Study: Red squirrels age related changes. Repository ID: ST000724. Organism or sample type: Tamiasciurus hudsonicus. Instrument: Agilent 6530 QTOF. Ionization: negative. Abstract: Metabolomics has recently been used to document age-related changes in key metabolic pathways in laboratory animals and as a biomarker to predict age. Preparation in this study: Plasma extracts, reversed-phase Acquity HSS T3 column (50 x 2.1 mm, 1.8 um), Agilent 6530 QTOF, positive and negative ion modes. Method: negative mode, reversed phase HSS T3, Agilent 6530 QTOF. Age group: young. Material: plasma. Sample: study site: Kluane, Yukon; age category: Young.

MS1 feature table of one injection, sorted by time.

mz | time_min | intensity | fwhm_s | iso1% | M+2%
347.109 | 1.33 | 7.6e3 | 9 | 22 | -
300.016 | 1.33 | 3.7e3 | 8 | - | -
528.088 | 1.33 | 2.4e3 | 8 | - | -
327.034 | 1.33 | 2.3e3 | 6 | - | -
306.090 | 1.33 | 7.7e3 | 4 | - | -
188.056 | 1.33 | 7.2e3 | 5 | - | -
216.043 | 1.33 | 6.9e3 | 8 | - | -
441.082 | 1.33 | 5.6e3 | 6 | 28 | 37
360.129 | 1.33 | 4.5e3 | 8 | - | -
240.023 | 1.33 | 4.0e3 | 5 | - | -
218.042 | 1.33 | 2.7e3 | 7 | - | -
586.177 | 1.33 | 2.1e3 | 4 | 26 | -
185.007 | 1.34 | 2.7e3 | 5 | - | -
99.009 | 1.34 | 2.3e3 | 5 | - | -
228.054 | 1.34 | 2.3e3 | 4 | - | -
73.030 | 1.35 | 9.7e3 | 5 | - | -
174.977 | 1.35 | 9.4e3 | 5 | - | -
257.029 | 1.35 | 7.7e3 | 3 | - | -
320.074 | 1.35 | 5.2e3 | 4 | - | -
385.101 | 1.35 | 5.0e3 | 5 | 27 | -
285.064 | 1.35 | 4.8e3 | 5 | - | -
342.057 | 1.35 | 4.5e3 | 4 | - | -
176.975 | 1.35 | 3.2e3 | 5 | - | -
470.130 | 1.35 | 2.7e3 | 8 | 31 | -
244.063 | 1.35 | 2.6e3 | 6 | - | -
378.033 | 1.35 | 1.6e3 | 5 | - | -
175.022 | 1.36 | 1.1e4 | 5 | - | -
175.055 | 1.36 | 5.7e3 | 7 | - | -
407.084 | 1.36 | 4.8e3 | 4 | - | -
177.076 | 1.37 | 9.2e3 | 4 | 9 | -
361.091 | 1.37 | 9.0e3 | 5 | - | -
236.968 | 1.37 | 3.5e3 | 5 | - | -
136.992 | 1.37 | 2.9e3 | 5 | - | -
421.146 | 1.37 | 2.5e3 | 4 | - | -
230.997 | 1.37 | 1.9e3 | 3 | - | -
209.013 | 1.38 | 1.2e4 | 4 | - | -
405.115 | 1.38 | 7.5e3 | 3 | - | -
419.129 | 1.38 | 1.8e3 | 4 | - | -
219.006 | 1.38 | 1.7e3 | 2 | - | -
341.031 | 1.38 | 3.4e3 | 6 | - | -
333.093 | 1.39 | 5.4e3 | 5 | - | -
260.024 | 1.40 | 4.7e3 | 6 | - | -
511.142 | 1.40 | 3.4e3 | 6 | - | -
655.107 | 1.40 | 2.7e3 | 5 | 36 | -
204.087 | 1.41 | 5.4e3 | 5 | - | -
633.127 | 1.41 | 5.4e3 | 5 | 29 | 21
187.025 | 1.41 | 3.7e3 | 7 | - | -
382.993 | 1.41 | 2.4e3 | 34 | - | -
240.060 | 1.41 | 1.8e3 | 4 | - | -
377.120 | 1.42 | 1.8e3 | 4 | - | -
326.036 | 1.42 | 1.6e3 | 8 | - | -
133.050 | 1.43 | 1.2e4 | 4 | 9 | -
146.982 | 1.43 | 3.6e3 | 9 | - | -
147.029 | 1.44 | 9.3e3 | 5 | - | -
239.015 | 1.44 | 2.1e3 | 5 | - | -
201.042 | 1.44 | 2.1e3 | 7 | - | -
282.079 | 1.44 | 2.0e3 | 4 | - | -
227.073 | 1.45 | 2.4e3 | 9 | - | -
131.037 | 1.45 | 1.7e3 | 10 | - | -
197.024 | 1.46 | 2.3e3 | 12 | - | -
202.071 | 1.47 | 3.8e3 | 6 | - | -
275.075 | 1.47 | 2.1e3 | 4 | - | -
384.990 | 1.47 | 1.7e3 | 11 | - | -
142.051 | 1.48 | 6.9e3 | 6 | - | -
113.022 | 1.48 | 4.5e3 | 5 | - | -
175.061 | 1.48 | 4.1e3 | 10 | - | -
475.168 | 1.48 | 3.9e3 | 4 | 26 | -
157.046 | 1.48 | 2.2e3 | 4 | - | -
243.064 | 1.48 | 6.4e3 | 9 | - | -
154.918 | 1.48 | 2.9e3 | 36 | - | -
266.056 | 1.48 | 1.8e3 | 6 | - | -
244.047 | 1.49 | 3.1e3 | 8 | - | -
245.062 | 1.49 | 2.6e3 | 6 | - | -
312.109 | 1.50 | 5.3e3 | 5 | 23 | -
293.056 | 1.50 | 1.9e3 | 6 | - | -
167.035 | 1.50 | 1.9e3 | 6 | - | -
145.057 | 1.51 | 7.4e3 | 6 | - | -
257.075 | 1.51 | 2.4e3 | 8 | - | -
255.065 | 1.51 | 1.8e3 | 7 | - | -
239.021 | 1.52 | 2.8e3 | 8 | - | -
217.031 | 1.53 | 1.2e4 | 14 | - | -
371.121 | 1.53 | 9.2e3 | 6 | 20 | 9
255.959 | 1.53 | 3.6e3 | 11 | - | -
290.932 | 1.53 | 1.8e3 | 14 | - | -
218.049 | 1.53 | 1.8e3 | 3 | - | -
318.074 | 1.53 | 1.7e3 | 10 | - | -
393.102 | 1.53 | 8.4e3 | 9 | 20 | -
324.091 | 1.53 | 2.5e3 | 5 | - | -
331.113 | 1.53 | 2.4e3 | 7 | 23 | -
231.047 | 1.53 | 2.3e3 | 8 | - | -
257.957 | 1.53 | 2.0e3 | 12 | - | -
73.030 | 1.54 | 9.7e3 | 5 | - | -
256.116 | 1.54 | 8.3e3 | 8 | - | -
130.050 | 1.54 | 6.3e3 | 8 | - | -
389.186 | 1.54 | 4.7e3 | 7 | 21 | -
222.989 | 1.54 | 4.0e3 | 12 | - | -
385.099 | 1.54 | 3.1e3 | 5 | - | -
245.057 | 1.54 | 2.2e3 | 5 | - | -
172.052 | 1.54 | 1.6e3 | 5 | - | -
330.072 | 1.54 | 1.6e3 | 12 | - | -
